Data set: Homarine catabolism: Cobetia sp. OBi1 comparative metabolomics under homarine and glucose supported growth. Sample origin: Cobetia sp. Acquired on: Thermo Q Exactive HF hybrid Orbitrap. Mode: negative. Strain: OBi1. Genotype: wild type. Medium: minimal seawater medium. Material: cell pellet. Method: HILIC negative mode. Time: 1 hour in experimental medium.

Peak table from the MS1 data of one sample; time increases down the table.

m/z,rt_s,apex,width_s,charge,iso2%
131.034,4,1.1e5,10,-,-
62.984,5,1.4e5,6,-,-
163.062,6,2.9e5,3,-,-
95.024,6,2.8e5,3,-,-
87.019,6,2.7e5,15,-,-
110.035,6,2.7e5,4,-,-
98.966,6,2.5e5,6,-,-
100.003,6,2.5e5,4,-,-
82.960,6,2.5e5,15,-,-
150.066,6,2.4e5,3,-,-
97.040,6,2.2e5,3,-,-
157.051,6,2.2e5,7,-,-
123.055,6,2.1e5,3,-,-
99.019,6,2.0e5,15,-,-
124.051,6,1.9e5,3,-,-
171.067,6,1.8e5,4,-,-
99.925,6,1.8e5,5,-,-
114.018,6,1.8e5,18,-,-
125.035,6,1.7e5,4,-,-
121.040,6,1.7e5,3,-,-
137.035,6,1.6e5,5,-,-
93.008,6,1.6e5,7,-,-
128.009,6,1.4e5,23,-,-
74.024,6,1.4e5,7,-,-
69.008,6,1.3e5,4,-,-
65.997,6,1.3e5,14,-,-
111.019,6,1.3e5,15,-,-
112.014,6,1.3e5,31,-,-
138.066,6,1.2e5,14,-,-
94.029,6,1.2e5,7,-,-
122.024,6,1.1e5,8,-,-
173.046,6,9.4e4,5,-,-
84.044,6,9.3e4,9,-,-
84.019,6,9.2e4,5,-,-
103.002,6,8.6e4,5,-,-
112.039,6,7.7e4,4,-,-
115.014,6,7.3e4,15,-,-
116.034,6,7.2e4,16,-,-
103.014,6,6.3e4,12,-,-
123.019,6,5.6e4,17,-,-
141.066,6,5.4e4,9,-,-
143.035,6,4.4e4,10,-,-
140.034,6,3.3e4,7,-,-
96.008,7,2.4e5,10,-,-
121.028,7,2.3e5,13,-,-
212.877,7,1.7e5,6,-,-
211.277,7,1.6e5,7,-,-
165.018,7,1.4e5,6,-,-
61.036,7,9.0e4,14,-,-
166.956,7,6.3e4,7,-,-
129.018,7,5.0e4,18,-,-
93.000,7,4.9e4,32,-,-
118.941,8,2.8e5,4,-,-
92.049,8,2.6e5,23,-,-
98.955,8,2.1e5,6,-,-
283.639,8,1.4e5,23,-,-
148.112,8,1.3e5,19,-,-
61.017,8,1.3e5,5,-,-
80.011,8,1.2e5,23,-,-
283.629,8,9.1e4,23,-,-
61.027,8,7.7e4,23,-,-
258.081,8,5.7e4,13,-,-
93.018,8,5.1e4,11,-,-
127.014,8,4.7e4,9,-,-
82.968,8,4.5e4,11,-,-
138.019,9,2.0e5,75,-,-
135.044,9,3.7e4,14,-,-
100.039,10,2.1e5,53,-,-
146.024,10,7.6e4,15,-,-
95.975,11,1.0e5,13,-,-
227.173,11,6.6e4,6,-,-
93.020,11,4.7e4,17,-,-
212.132,12,1.4e5,14,-,-
250.145,12,9.9e4,28,-,-
215.082,12,4.0e4,11,-,-
201.981,13,1.6e5,29,-,-
177.077,13,1.1e5,13,-,-
135.067,13,9.7e4,8,-,-
149.046,13,8.8e4,8,-,-
130.930,13,8.6e4,56,-,-
108.056,13,7.5e4,9,-,-
134.071,13,7.1e4,11,-,-
135.055,13,6.0e4,6,-,-
161.046,13,5.5e4,7,-,-
161.082,13,5.4e4,8,-,-
127.050,13,4.7e4,24,-,-
61.115,14,2.3e5,18,-,-
152.034,14,3.1e4,34,-,-
162.078,15,7.2e4,8,-,-
165.077,15,6.0e4,10,-,-
127.039,15,4.7e4,16,-,-
96.008,16,1.8e5,27,-,-
158.016,16,5.3e4,15,-,-
198.954,17,4.5e4,22,-,-
61.009,17,4.3e4,10,-,-
141.030,17,3.1e4,7,-,-
227.165,18,6.1e4,9,-,-
145.013,18,4.4e4,33,-,-
129.038,18,3.4e4,13,-,-
126.019,18,3.0e4,13,-,-
